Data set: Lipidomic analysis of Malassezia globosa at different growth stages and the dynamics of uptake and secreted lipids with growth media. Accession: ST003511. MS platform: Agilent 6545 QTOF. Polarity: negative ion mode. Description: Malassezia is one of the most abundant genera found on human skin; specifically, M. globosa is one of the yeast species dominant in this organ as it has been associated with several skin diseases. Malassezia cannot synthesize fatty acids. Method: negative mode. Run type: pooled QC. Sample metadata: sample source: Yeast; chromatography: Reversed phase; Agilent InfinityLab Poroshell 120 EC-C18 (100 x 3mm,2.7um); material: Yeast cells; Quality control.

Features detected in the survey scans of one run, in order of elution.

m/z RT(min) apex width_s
128.999 23.25 1.8e3 9
415.308 23.25 2.6e3 6
418.326 23.25 2.0e3 10
129.002 23.25 1.1e3 3
186.007 23.26 2.2e3 9
1675.391 23.26 1.5e3 5
414.311 23.26 1.2e3 11
203.002 23.26 1.1e3 6
1680.390 23.26 1.1e3 7
529.465 23.27 2.4e3 4
1677.393 23.27 2.1e3 7
313.218 23.27 1.7e3 5
1602.375 23.27 1.3e3 5
314.079 23.27 1.2e3 8
443.321 23.27 1.1e3 2
297.048 23.27 3.0e3 8
500.366 23.27 2.1e3 9
265.052 23.27 1.9e3 4
261.004 23.27 1.7e3 8
217.053 23.28 2.0e3 3
713.622 23.28 1.4e3 6
543.444 23.28 1.3e3 6
216.054 23.28 1.2e3 5
173.061 23.28 1.2e3 5
240.061 23.28 1.1e3 3
1529.353 23.28 1.1e3 6
105.017 23.28 3.1e3 5
428.272 23.28 3.0e3 7
275.056 23.28 2.3e3 4
144.052 23.28 2.2e3 4
509.317 23.28 2.2e3 8
205.012 23.28 1.8e3 2
289.059 23.28 1.8e3 6
502.364 23.28 1.6e3 7
104.021 23.28 1.6e3 4
190.004 23.28 1.2e3 3
112.006 23.28 1.2e3 2
1603.373 23.28 1.2e3 6
428.307 23.28 1.0e3 25
313.079 23.29 2.5e3 8
371.067 23.29 2.1e3 8
1676.393 23.29 1.6e3 6
247.062 23.29 1.3e3 5
264.056 23.29 1.2e3 7
567.381 23.29 1.2e3 6
201.056 23.29 1.1e3 9
557.350 23.29 1.1e3 4
165.001 23.29 1.1e3 11
202.999 23.29 1.8e3 4
274.060 23.29 1.4e3 4
319.100 23.29 1.2e3 4
133.010 23.30 2.2e3 4
305.047 23.30 1.6e3 7
200.059 23.30 1.4e3 5
161.004 23.30 1.2e3 27
115.002 23.30 2.8e3 7
1679.391 23.30 1.8e3 6
431.301 23.30 1.8e3 8
399.313 23.30 1.7e3 6
607.461 23.30 1.6e3 3
157.015 23.30 1.5e3 3
304.052 23.30 1.4e3 9
260.007 23.30 1.3e3 6
297.244 23.30 1.2e3 4
1604.373 23.30 1.0e3 5
233.009 23.31 3.1e3 7
446.320 23.31 2.3e3 7
566.383 23.32 2.4e3 8
416.325 23.32 2.2e3 11
487.362 23.32 1.8e3 14
149.009 23.32 1.2e3 6
453.291 23.32 2.6e3 9
659.401 23.32 2.1e3 9
272.984 23.32 1.4e3 6
528.452 23.32 1.2e3 5
475.315 23.32 1.0e3 10
134.894 23.33 2.3e3 10
371.262 23.33 1.1e3 8
178.998 23.33 1.1e3 3
486.367 23.33 1.0e3 8
444.321 23.33 1.4e3 12
312.173 23.33 1.1e3 3
413.310 23.34 2.2e3 4
157.011 23.35 1.2e3 3
488.367 23.35 1.2e3 9
114.005 23.36 1.6e3 11
461.330 23.37 2.0e3 5
412.312 23.37 1.2e3 3
770.625 23.37 1.1e3 4
415.310 23.37 1.9e3 4
174.007 23.38 1.4e3 2
543.317 23.39 1.5e3 3
769.621 23.39 1.3e3 8
557.369 23.39 1.1e3 5
191.016 23.40 1.2e3 3
381.232 23.41 1.4e3 2
1863.406 23.43 1.6e3 4
1865.406 23.44 2.8e3 5
1749.412 23.44 1.8e3 6
313.079 23.46 3.0e3 3
224.029 23.46 1.0e3 3
142.925 23.47 1.1e3 8
1168.255 23.47 1.1e3 2
136.891 23.48 1.0e3 2
177.002 23.50 1.0e3 8
543.317 23.51 1.4e3 24
513.328 23.53 1.1e3 11
531.318 23.54 1.9e3 24
326.188 23.55 1.2e3 18
340.205 23.55 1.1e3 24
593.131 23.56 1.1e3 9
559.315 23.57 1.1e3 7
501.311 23.57 1.0e3 5
955.974 23.57 1.3e3 4
443.319 23.57 1.2e3 15
163.004 23.58 1.1e3 9
517.320 23.59 1.5e3 4
175.873 23.59 1.1e3 18
1967.475 23.60 2.1e3 4
415.310 23.60 2.3e3 9
284.269 23.60 1.7e3 8
265.149 23.61 1.6e3 4
559.312 23.61 1.4e3 6
415.321 23.64 1.5e3 7
149.004 23.65 1.1e3 4
825.630 23.65 1.0e3 10
530.320 23.66 1.5e3 20
257.937 23.66 1.1e3 4
490.321 23.67 1.0e3 2
143.901 23.68 2.0e3 8
104.997 23.69 2.1e3 7
573.310 23.70 1.0e3 17
755.625 23.71 2.2e3 28
116.928 23.71 1.6e3 9
146.012 23.71 1.0e3 7
514.326 23.71 2.6e3 9
501.308 23.73 1.2e3 12
559.320 23.73 1.1e3 7
559.314 23.73 1.1e3 14
532.319 23.75 1.2e3 7
186.007 23.78 2.0e3 10
431.301 23.78 1.6e3 10
190.004 23.78 1.2e3 5
187.004 23.79 2.8e3 9
232.013 23.79 2.5e3 6
157.015 23.79 1.7e3 7
313.218 23.79 1.4e3 6
104.001 23.79 1.1e3 8
105.017 23.79 3.0e3 7
115.002 23.79 3.0e3 8
509.317 23.79 2.1e3 7
104.021 23.79 1.9e3 8
289.058 23.79 1.7e3 4
1749.408 23.79 1.2e3 6
1677.392 23.79 1.2e3 7
369.304 23.79 1.2e3 2
233.009 23.80 2.7e3 9
305.048 23.80 1.9e3 7
204.017 23.80 1.8e3 8
202.019 23.80 1.4e3 6
241.058 23.80 1.7e3 4
203.000 23.80 1.6e3 7
274.060 23.80 1.5e3 4
173.061 23.80 1.3e3 3
117.000 23.80 1.1e3 5
149.010 23.81 2.4e3 3
261.004 23.81 2.1e3 4
265.052 23.81 1.9e3 6
1750.412 23.81 1.7e3 7
191.016 23.81 1.5e3 5
502.364 23.81 1.5e3 11
415.324 23.81 1.5e3 3
557.352 23.81 1.3e3 5
276.056 23.81 1.3e3 4
277.054 23.81 1.1e3 4
557.370 23.81 1.1e3 10
530.468 23.81 1.1e3 5
428.272 23.81 2.5e3 7
144.052 23.81 2.4e3 4
659.401 23.81 2.2e3 10
275.057 23.81 2.1e3 8
318.104 23.81 1.9e3 4
201.056 23.81 1.2e3 7
303.054 23.81 1.2e3 6
564.346 23.81 1.1e3 6
304.052 23.82 1.9e3 6
264.056 23.82 1.7e3 7
713.622 23.82 1.4e3 6
1754.409 23.82 1.3e3 7
200.059 23.82 1.3e3 11
240.061 23.83 2.9e3 4
529.464 23.83 2.4e3 5
132.014 23.83 1.9e3 2
204.056 23.83 1.5e3 2
319.101 23.83 1.5e3 6
166.042 23.83 1.5e3 4
132.867 23.83 1.1e3 3
225.026 23.83 1.1e3 8
217.054 23.83 1.7e3 7
315.077 23.83 1.6e3 4
260.008 23.83 1.1e3 10
454.292 23.83 1.1e3 11
247.061 23.84 1.2e3 6
160.008 23.84 1.2e3 6
242.177 23.84 1.0e3 8
607.461 23.84 1.5e3 6
543.444 23.84 1.2e3 5
510.319 23.84 1.1e3 6
500.366 23.85 1.8e3 10
165.001 23.85 1.7e3 8
147.009 23.85 1.4e3 6
1602.373 23.85 1.2e3 8
587.361 23.85 1.1e3 7
272.985 23.85 1.0e3 13
224.029 23.85 2.0e3 5
487.365 23.86 1.9e3 13
567.381 23.86 1.1e3 10
1937.426 23.86 2.1e3 5
399.295 23.86 1.1e3 8
1530.350 23.86 1.0e3 7
460.333 23.87 1.3e3 6
414.329 23.87 1.1e3 9
415.318 23.88 2.5e3 5
298.048 23.88 1.8e3 5
1912.431 23.88 1.5e3 4
114.005 23.88 1.3e3 12
1909.436 23.88 1.1e3 3
461.329 23.89 2.1e3 19
294.182 23.89 1.3e3 6
326.189 23.89 1.2e3 7
428.307 23.89 1.1e3 25
1911.431 23.90 1.4e3 5
415.309 23.90 2.2e3 10
129.002 23.91 1.1e3 2
415.316 23.91 2.3e3 4
139.007 23.93 1.4e3 6
471.334 23.95 1.2e3 19
1928.496 23.95 1.1e3 3
339.328 23.96 1.0e3 26
517.320 23.97 1.7e3 18
340.204 23.97 1.0e3 8
500.310 23.98 1.0e3 8
265.149 23.98 1.4e3 4
309.174 24.00 1.1e3 19
514.325 24.01 2.4e3 17
415.323 24.01 2.0e3 6
501.307 24.03 1.2e3 15
297.154 24.03 1.1e3 9
161.005 24.04 1.1e3 23
756.628 24.04 1.3e3 11
573.309 24.05 1.1e3 14
415.308 24.05 2.7e3 7
203.016 24.06 1.2e3 2
218.928 24.07 1.7e3 2
415.315 24.08 2.1e3 3
558.317 24.08 1.1e3 11
559.316 24.09 1.2e3 14
531.318 24.12 2.3e3 12
487.358 24.12 2.0e3 3
462.314 24.12 1.6e3 10
532.320 24.12 1.3e3 3
444.353 24.12 1.0e3 6
415.308 24.13 2.3e3 7
490.317 24.13 1.2e3 8
755.626 24.13 2.8e3 11
769.622 24.14 1.7e3 17
415.323 24.15 2.5e3 13
460.334 24.15 1.4e3 3
206.015 24.15 1.1e3 3
232.013 24.16 1.6e3 3
457.322 24.16 1.5e3 4
431.301 24.16 1.3e3 12
418.325 24.16 2.1e3 12
1675.392 24.16 1.0e3 7
204.017 24.17 1.9e3 6
186.007 24.17 1.8e3 4
277.055 24.17 1.7e3 5
419.321 24.17 1.1e3 16
165.001 24.18 2.1e3 6
445.085 24.18 1.4e3 5
129.001 24.18 1.4e3 5
136.892 24.18 1.1e3 9
304.052 24.18 3.0e3 5
264.056 24.18 2.8e3 4
289.109 24.18 1.7e3 4
299.045 24.18 1.4e3 3
276.058 24.18 1.4e3 4
216.054 24.18 1.3e3 8
303.055 24.18 1.2e3 6
117.000 24.18 1.2e3 5
373.065 24.18 1.1e3 6
319.101 24.19 2.8e3 3
275.057 24.19 2.3e3 4
305.104 24.19 1.4e3 4
404.102 24.19 1.4e3 4
1679.388 24.19 1.2e3 8
202.019 24.19 1.1e3 8
220.053 24.19 1.0e3 11
375.108 24.19 1.0e3 4
187.004 24.19 2.7e3 12
217.053 24.19 2.6e3 3
289.059 24.19 2.4e3 6
318.104 24.19 2.3e3 3
298.049 24.19 2.0e3 6
1602.373 24.19 1.4e3 7
274.060 24.19 1.3e3 8
174.007 24.19 1.1e3 4
430.271 24.20 1.8e3 8
1676.393 24.20 1.5e3 32
172.065 24.20 1.4e3 6
263.058 24.20 1.3e3 4
403.107 24.20 1.2e3 3
144.052 24.20 3.1e3 6
456.303 24.20 3.0e3 10
529.465 24.20 3.0e3 6
190.004 24.20 1.7e3 5
405.099 24.20 1.4e3 3
317.107 24.20 1.2e3 4
714.627 24.20 1.2e3 9
1823.428 24.20 1.1e3 10
543.299 24.20 1.1e3 6
134.894 24.21 2.5e3 20
114.005 24.21 2.0e3 9
203.001 24.21 1.6e3 6
458.303 24.22 3.0e3 5
147.009 24.22 1.4e3 8
340.204 24.22 1.2e3 5
530.319 24.23 1.1e3 1
1825.430 24.23 2.4e3 13
261.004 24.23 1.5e3 7
460.333 24.23 1.2e3 3
313.218 24.24 2.2e3 4
428.272 24.24 1.7e3 12
399.312 24.24 1.7e3 17
713.622 24.24 2.0e3 12
143.901 24.24 1.8e3 9
314.080 24.25 2.4e3 4
240.061 24.25 2.7e3 4
315.078 24.25 1.5e3 3
475.314 24.25 1.0e3 26
485.317 24.26 2.4e3 12
134.865 24.26 1.4e3 2
112.007 24.26 1.2e3 9
493.341 24.26 1.0e3 6
659.401 24.26 2.2e3 26
247.061 24.26 1.1e3 11
1677.392 24.27 1.7e3 32
399.294 24.27 1.4e3 19
1828.428 24.27 1.3e3 10
474.316 24.27 2.8e3 25
500.365 24.27 2.3e3 8
414.311 24.27 1.6e3 11
233.009 24.28 2.1e3 12
156.014 24.29 1.2e3 25
503.320 24.29 1.2e3 8
429.303 24.30 2.9e3 9
487.363 24.30 2.3e3 12
558.315 24.30 1.1e3 9
414.327 24.30 1.3e3 20
501.308 24.30 1.1e3 11
413.309 24.31 2.3e3 13
461.329 24.31 2.8e3 12
514.326 24.31 1.6e3 11
967.802 24.31 1.3e3 4
543.318 24.31 1.1e3 4
472.317 24.32 2.6e3 40
515.323 24.32 2.4e3 13
755.625 24.32 2.0e3 9
457.320 24.32 1.8e3 5
415.315 24.33 2.7e3 6
416.324 24.34 2.3e3 28
371.262 24.34 1.2e3 13
504.301 24.34 1.0e3 9
756.628 24.34 1.5e3 8
412.313 24.34 1.5e3 9
531.319 24.35 1.8e3 11
1053.888 24.35 1.6e3 4
769.622 24.35 1.5e3 8
162.007 24.35 1.1e3 7
530.320 24.36 1.5e3 8
1980.463 24.37 1.7e3 4
428.307 24.37 1.2e3 12
500.311 24.37 1.1e3 7
460.335 24.37 1.5e3 3
443.321 24.37 1.3e3 9
170.833 24.37 1.1e3 10
462.331 24.37 1.1e3 9
1750.411 24.39 1.3e3 33
173.061 24.40 1.9e3 6
567.381 24.40 1.9e3 25
216.054 24.40 1.8e3 6
1678.392 24.40 1.5e3 12
1603.374 24.40 1.5e3 19
530.467 24.40 1.4e3 7
203.017 24.40 1.3e3 7
425.259 24.40 1.1e3 8
103.057 24.41 1.7e3 3
317.107 24.41 1.7e3 4
117.000 24.41 1.6e3 4
274.060 24.41 1.4e3 4
